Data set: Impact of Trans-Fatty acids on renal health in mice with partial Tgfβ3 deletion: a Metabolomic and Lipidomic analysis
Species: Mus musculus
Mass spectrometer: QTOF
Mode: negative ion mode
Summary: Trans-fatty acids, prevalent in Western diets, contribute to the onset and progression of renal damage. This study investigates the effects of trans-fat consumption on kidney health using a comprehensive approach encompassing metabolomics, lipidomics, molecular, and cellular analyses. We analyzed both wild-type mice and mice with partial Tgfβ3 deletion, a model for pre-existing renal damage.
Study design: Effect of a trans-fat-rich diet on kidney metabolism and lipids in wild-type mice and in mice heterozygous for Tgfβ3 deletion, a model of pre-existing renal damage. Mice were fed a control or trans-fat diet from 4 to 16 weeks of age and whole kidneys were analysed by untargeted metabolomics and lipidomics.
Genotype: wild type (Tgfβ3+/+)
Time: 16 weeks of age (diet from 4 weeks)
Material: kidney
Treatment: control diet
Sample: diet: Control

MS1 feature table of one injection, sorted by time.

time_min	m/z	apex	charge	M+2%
0.61	326.834	1.1e3	-	-
0.63	335.862	3.8e3	-	-
0.63	130.889	2.7e3	-	-
0.63	305.861	2.3e3	-	-
0.63	364.799	2.3e3	-	-
0.63	176.951	2.0e3	-	-
0.63	288.937	1.8e3	-	-
0.63	215.865	1.8e3	-	-
0.63	171.876	1.5e3	-	-
0.63	608.038	1.4e3	1	-
0.63	86.954	1.3e3	-	-
0.63	466.820	1.3e3	-	-
0.63	56.944	1.3e3	-	-
0.63	275.906	1.2e3	-	-
0.63	56.964	1.2e3	-	-
0.63	350.860	1.1e3	-	-
0.63	498.786	1.1e3	-	-
0.63	424.784	1.1e3	-	-
0.65	533.022	3.8e3	-	-
0.65	144.944	2.8e3	-	-
0.65	188.934	2.6e3	-	-
0.65	369.012	1.2e3	-	-
0.66	221.947	3.2e3	-	-
0.66	104.929	3.1e3	-	-
0.66	189.932	2.9e3	-	-
0.66	443.830	1.9e3	-	-
0.66	260.917	1.1e3	-	-
0.68	131.083	3.4e3	-	-
0.68	173.104	3.3e3	-	-
0.70	378.082	2.7e3	-	-
0.70	127.050	2.0e3	-	-
0.71	100.040	3.4e3	-	-
0.71	101.024	2.8e3	-	-
0.71	243.957	1.9e3	-	-
0.71	346.971	1.6e3	-	-
0.73	363.925	3.9e3	-	-
0.73	140.011	3.8e3	-	-
0.73	327.030	3.7e3	-	-
0.73	115.003	2.9e3	-	-
0.73	336.061	2.7e3	-	-
0.73	466.124	2.5e3	-	-
0.73	393.940	2.5e3	-	-
0.73	328.962	2.5e3	-	-
0.73	108.901	2.4e3	-	-
0.73	95.934	2.4e3	-	-
0.73	150.042	2.2e3	-	-
0.73	269.942	2.2e3	-	-
0.73	79.957	2.1e3	-	-
0.73	379.086	2.1e3	-	-
0.73	110.899	2.0e3	-	-
0.73	356.007	1.9e3	-	-
0.73	140.035	1.7e3	-	-
0.73	294.041	1.6e3	-	-
0.73	394.947	1.5e3	-	-
0.73	484.042	1.4e3	-	-
0.73	153.031	1.4e3	-	-
0.73	177.041	1.3e3	-	-
0.73	324.095	1.0e3	-	-
0.75	165.836	3.9e3	-	-
0.75	200.805	3.6e3	-	-
0.75	144.872	3.4e3	-	-
0.75	253.051	3.3e3	-	-
0.75	485.087	3.1e3	-	-
0.75	261.008	3.0e3	-	-
0.75	507.068	3.0e3	-	-
0.75	146.082	2.9e3	-	-
0.75	418.028	2.9e3	-	-
0.75	580.973	2.7e3	-	-
0.75	249.879	2.7e3	-	-
0.75	94.981	2.5e3	-	-
0.75	237.937	2.2e3	-	-
0.75	392.089	2.1e3	-	-
0.75	245.012	2.0e3	-	-
0.75	129.019	1.8e3	-	-
0.75	523.043	1.8e3	-	-
0.75	251.875	1.7e3	-	-
0.75	85.030	1.6e3	-	-
0.75	342.044	1.4e3	-	-
0.75	411.992	1.2e3	-	-
0.75	169.872	1.1e3	-	-
0.75	375.132	1.0e3	-	-
0.76	107.050	3.6e3	-	-
0.76	332.018	3.5e3	-	-
0.76	277.074	3.5e3	-	-
0.76	215.891	3.5e3	-	-
0.76	170.869	3.4e3	-	-
0.76	168.872	2.9e3	-	-
0.76	133.015	2.9e3	-	-
0.76	309.887	2.7e3	-	-
0.76	436.007	2.6e3	-	-
0.76	148.007	2.1e3	-	-
0.76	217.931	2.1e3	-	-
0.76	292.874	2.1e3	-	-
0.76	181.837	2.0e3	-	-
0.76	311.884	1.9e3	-	-
0.76	212.002	1.8e3	-	-
0.76	287.926	1.6e3	-	-
0.76	109.029	1.4e3	-	-
0.76	397.903	1.4e3	-	-
0.76	404.192	1.4e3	-	-
0.76	376.066	1.3e3	-	-
0.76	333.059	1.3e3	-	-
0.76	145.862	1.2e3	-	-
0.78	148.909	3.8e3	-	-
0.78	283.084	3.5e3	-	-
0.78	146.983	3.3e3	-	-
0.78	149.899	3.2e3	-	-
0.78	236.021	2.4e3	-	-
0.78	156.892	1.9e3	-	-
0.78	93.909	1.7e3	-	-
0.78	189.870	1.7e3	-	-
0.78	274.917	1.5e3	-	-
0.78	198.888	1.2e3	-	-
0.78	390.159	1.2e3	-	-
0.78	193.857	1.2e3	-	-
0.78	224.929	1.2e3	-	-
0.80	369.924	3.3e3	-	-
0.80	274.869	3.3e3	-	-
0.80	203.034	2.9e3	-	-
0.80	217.053	2.8e3	-	-
0.80	171.006	2.4e3	-	-
0.80	201.039	2.2e3	-	-
0.80	203.013	2.1e3	-	-
0.80	1010.024	2.1e3	-	-
0.80	150.907	2.1e3	-	-
0.80	231.967	2.0e3	-	-
0.80	512.268	1.9e3	-	-
0.80	362.935	1.8e3	-	-
0.80	120.898	1.8e3	-	-
0.80	158.888	1.7e3	-	-
0.80	196.887	1.6e3	-	-
0.80	171.946	1.5e3	-	-
0.80	133.905	1.4e3	-	-
0.80	364.931	1.2e3	-	-
0.80	428.930	1.2e3	-	-
0.80	143.952	1.1e3	-	-
0.80	158.083	1.1e3	-	-
0.81	118.899	3.4e3	-	-
0.81	144.045	2.3e3	-	-
0.81	660.168	2.3e3	1	-
0.81	124.874	2.3e3	-	-
0.81	171.103	2.0e3	-	-
0.81	172.098	2.0e3	-	-
0.81	365.924	2.0e3	-	-
0.81	106.899	1.6e3	-	-
0.81	277.973	1.4e3	-	-
0.81	125.097	1.4e3	-	-
0.81	92.902	1.3e3	-	-
0.81	148.981	1.3e3	-	-
0.83	201.113	3.8e3	-	-
0.83	90.904	3.5e3	-	-
0.83	382.002	3.2e3	-	-
0.83	277.123	2.8e3	-	-
0.83	126.936	2.2e3	-	-
0.83	353.049	1.9e3	-	-
0.83	157.011	1.9e3	-	-
0.83	279.031	1.8e3	-	-
0.83	68.996	1.6e3	-	-
0.83	372.963	1.6e3	-	-
0.83	291.903	1.3e3	-	-
0.83	225.113	1.2e3	-	-
0.83	223.927	1.1e3	-	-
0.83	225.055	1.1e3	-	-
0.83	437.949	1.0e3	-	-
0.85	242.176	3.6e3	-	-
0.85	188.949	2.4e3	-	-
0.85	204.992	1.7e3	-	-
0.85	211.001	1.7e3	-	-
0.85	257.175	1.6e3	-	-
0.85	299.028	1.4e3	-	-
0.85	172.867	1.4e3	-	-
0.85	279.124	1.4e3	-	-
0.85	128.933	1.2e3	-	-
0.85	106.989	1.2e3	-	-
0.85	548.263	1.1e3	-	-
0.85	546.247	1.1e3	-	-
0.86	317.082	3.9e3	-	-
0.86	93.035	3.8e3	-	-
0.86	150.981	2.7e3	-	-
0.86	343.073	2.4e3	-	-
0.86	333.077	2.3e3	-	-
0.86	415.233	2.2e3	-	-
0.86	165.979	1.8e3	-	-
0.86	281.139	1.4e3	-	-
0.86	227.072	1.3e3	-	-
0.86	132.990	1.2e3	-	-
0.86	137.025	1.1e3	-	-
0.86	299.085	1.1e3	-	-
0.88	197.061	3.3e3	-	-
0.88	280.983	3.2e3	-	-
0.88	230.986	3.2e3	-	-
0.88	152.979	3.1e3	-	-
0.88	311.083	2.3e3	-	-
0.88	215.052	2.1e3	-	-
0.88	330.954	2.1e3	-	-
0.88	128.960	1.9e3	-	-
0.88	209.084	1.4e3	-	-
0.88	222.983	1.1e3	-	-
0.90	251.096	2.8e3	-	-
0.90	136.863	2.3e3	-	-
0.90	329.234	2.1e3	-	-
0.90	235.926	1.9e3	-	-
0.90	322.044	1.6e3	-	-
0.90	340.993	1.2e3	-	-
0.90	236.971	1.1e3	-	-
0.90	357.092	1.1e3	-	-
0.91	300.049	3.7e3	-	-
0.91	465.980	2.7e3	-	-
0.91	260.976	2.4e3	-	-
0.91	303.945	2.0e3	-	-
0.91	227.927	1.9e3	-	-
0.91	218.982	1.8e3	-	-
0.91	317.927	1.7e3	-	-
0.91	217.899	1.6e3	-	-
0.91	290.968	1.6e3	-	-
0.91	244.975	1.6e3	-	-
0.91	228.936	1.4e3	-	-
0.91	274.991	1.4e3	-	-
0.91	467.978	1.3e3	-	-
0.91	331.976	1.2e3	-	-
0.91	391.961	1.2e3	-	-
0.91	181.978	1.1e3	-	-
0.91	182.897	1.1e3	-	-
0.93	330.979	3.3e3	-	-
0.93	183.938	1.3e3	-	-
0.93	407.280	1.1e3	-	-
0.93	354.072	1.0e3	-	-
0.95	280.062	1.0e3	-	-
0.95	207.976	1.0e3	-	-
0.96	135.902	3.6e3	-	-
0.98	498.290	1.3e3	-	-
0.98	255.103	1.0e3	-	-
1.00	380.977	3.2e3	-	-
1.00	431.265	1.6e3	-	-
1.00	210.910	1.5e3	-	-
1.00	196.894	1.5e3	-	-
1.01	165.913	1.5e3	-	-
1.01	163.897	1.4e3	-	-
1.03	459.203	1.7e3	-	-
1.03	529.167	1.6e3	-	-
1.03	503.168	1.5e3	-	-
1.03	243.028	1.4e3	-	-
1.03	346.056	1.4e3	-	-
1.03	255.910	1.2e3	-	-
1.03	267.159	1.1e3	-	-
1.03	267.114	1.0e3	-	-
1.05	151.897	3.4e3	-	-
1.05	166.920	3.4e3	-	-
1.05	430.974	2.6e3	-	-
1.05	343.250	2.1e3	-	-
1.05	548.092	1.1e3	-	-
1.06	347.093	3.2e3	-	-
1.06	1047.937	1.1e3	-	-
1.08	269.123	2.7e3	-	-
1.08	164.929	1.8e3	-	-
1.08	261.873	1.2e3	-	-
1.11	256.955	1.3e3	-	-
1.15	108.989	2.7e3	-	-
1.15	480.971	2.0e3	-	-
1.15	532.268	1.1e3	-	-
1.15	186.936	1.1e3	-	-
1.15	241.893	1.0e3	-	-
1.16	407.281	1.4e3	-	-
1.18	283.138	1.9e3	-	-
1.20	254.981	1.7e3	-	-
1.20	387.286	1.5e3	-	-
1.20	540.273	1.0e3	-	-
1.21	102.934	1.2e3	-	-
1.25	516.273	1.2e3	-	-
1.26	180.918	1.5e3	-	-
1.28	530.967	1.7e3	-	-
1.31	335.223	1.5e3	-	-
1.31	176.950	1.2e3	-	-
1.33	229.011	1.3e3	-	-
1.35	259.023	1.9e3	-	-
1.36	417.229	2.1e3	1	-
1.38	385.223	1.1e3	-	-
1.40	1186.150	2.3e3	1	-
1.40	333.136	2.3e3	-	-
1.40	350.127	1.5e3	-	-
1.40	411.079	1.1e3	-	-
1.40	269.213	1.1e3	-	-
1.45	580.964	1.5e3	-	-
1.45	315.254	1.2e3	-	-
1.46	644.960	1.1e3	-	-
1.50	303.031	1.3e3	-	-
1.53	387.185	1.3e3	-	-
1.56	256.012	1.5e3	-	-
1.58	431.212	1.7e3	-	-
1.58	323.169	1.4e3	-	-
1.60	293.212	3.2e3	1	-
1.60	475.237	1.5e3	-	-
1.60	377.162	1.4e3	-	-
1.61	271.228	1.2e3	-	-
1.61	119.010	1.2e3	-	-
1.61	184.003	1.1e3	-	-
1.63	279.164	3.3e3	1	-
1.63	485.140	1.6e3	-	-
1.65	664.065	1.1e3	-	-
1.66	248.081	2.4e3	-	-
1.66	128.975	1.2e3	-	-
1.68	221.947	1.9e3	-	-
1.68	343.229	1.4e3	-	-
1.68	694.956	1.1e3	-	-
1.68	277.184	1.1e3	-	-
1.70	255.233	2.3e3	-	-
1.70	492.354	1.7e3	-	-
1.71	197.028	1.5e3	-	-
1.73	457.100	1.2e3	-	-
1.75	183.012	3.3e3	-	-
1.75	319.228	2.8e3	1	-
1.75	529.306	2.4e3	1	-
1.75	379.156	2.4e3	-	-
1.75	573.331	1.6e3	-	-
1.75	630.962	1.3e3	-	-
1.78	221.971	1.1e3	-	-
1.91	361.167	1.2e3	-	-
1.98	154.975	3.6e3	-	-
2.01	531.274	1.6e3	-	-
2.01	386.239	1.2e3	-	-
2.05	450.263	2.6e3	-	-
2.06	393.172	3.1e3	1	-
2.06	471.115	1.7e3	-	-
2.06	221.970	1.0e3	-	-
2.11	744.953	1.3e3	-	-
2.13	176.950	1.1e3	-	-
2.15	327.234	3.4e3	1	-
2.15	538.316	1.2e3	-	-
2.18	552.310	2.2e3	1	-
2.18	279.234	1.6e3	-	-
2.20	330.031	2.5e3	-	-
2.20	362.237	1.4e3	-	-
2.20	299.260	1.4e3	-	-
2.20	156.895	1.0e3	-	-
2.21	504.310	2.8e3	1	-
2.21	528.310	2.4e3	1	-
2.25	698.387	1.3e3	-	-
2.28	624.202	2.6e3	1	-
2.30	592.265	2.4e3	1	-
2.30	669.201	1.4e3	-	-
2.31	292.979	1.2e3	-	-
2.31	256.934	1.1e3	-	-
2.33	600.203	2.4e3	1	-
2.35	568.267	3.1e3	1	-
2.35	645.201	1.3e3	1	-
2.35	295.228	1.2e3	-	-
2.36	262.912	1.2e3	-	-
2.40	694.393	1.6e3	1	-
2.40	477.068	1.5e3	-	-
2.41	614.342	1.5e3	-	-
2.43	680.378	2.1e3	1	-
2.43	557.289	1.6e3	1	-
2.43	520.386	1.3e3	-	-
2.45	469.285	2.8e3	1	-
2.45	712.404	2.2e3	1	-
2.46	242.977	1.0e3	-	-
2.48	509.289	3.3e3	1	-
2.48	403.049	2.6e3	-	-
2.48	407.187	1.8e3	-	-
2.48	513.310	1.3e3	-	-
2.48	557.335	1.0e3	-	-
2.51	211.021	1.9e3	-	-
2.51	388.253	1.0e3	-	-
2.53	590.346	2.6e3	1	-
2.53	235.926	1.9e3	-	-
2.56	230.956	1.3e3	-	-
2.56	271.228	1.1e3	-	-
2.58	608.355	1.7e3	1	-
2.60	90.998	3.3e3	-	-
2.60	550.314	1.2e3	-	-
2.60	596.355	1.1e3	-	-
2.61	526.294	2.3e3	1	-
2.61	520.266	2.0e3	-	-
2.61	552.202	2.0e3	-	-
2.61	720.409	1.8e3	-	-
2.61	726.419	1.3e3	1	-
2.63	638.368	3.8e3	-	-
2.63	417.212	1.6e3	-	-
2.63	597.201	1.1e3	-	-
2.65	409.237	1.1e3	-	-
2.68	639.371	1.3e3	1	-
2.68	671.276	1.1e3	-	-
2.71	608.319	3.6e3	1	-
2.71	685.253	2.6e3	1	-
2.71	592.303	2.2e3	-	-
2.71	123.005	1.6e3	-	-
2.71	502.294	1.3e3	-	-
2.75	640.256	2.5e3	1	-
2.76	684.407	1.4e3	-	-
2.78	221.975	1.0e3	-	-
2.80	592.321	2.1e3	-	-
2.81	460.284	2.4e3	-	-
2.81	526.295	2.0e3	-	-
2.83	578.312	1.4e3	-	-
2.83	239.018	1.1e3	-	-
2.86	666.364	3.4e3	1	-
2.86	546.192	2.2e3	-	-
2.86	166.995	1.9e3	-	-
2.86	752.435	1.6e3	-	-
2.88	498.192	3.9e3	1	-
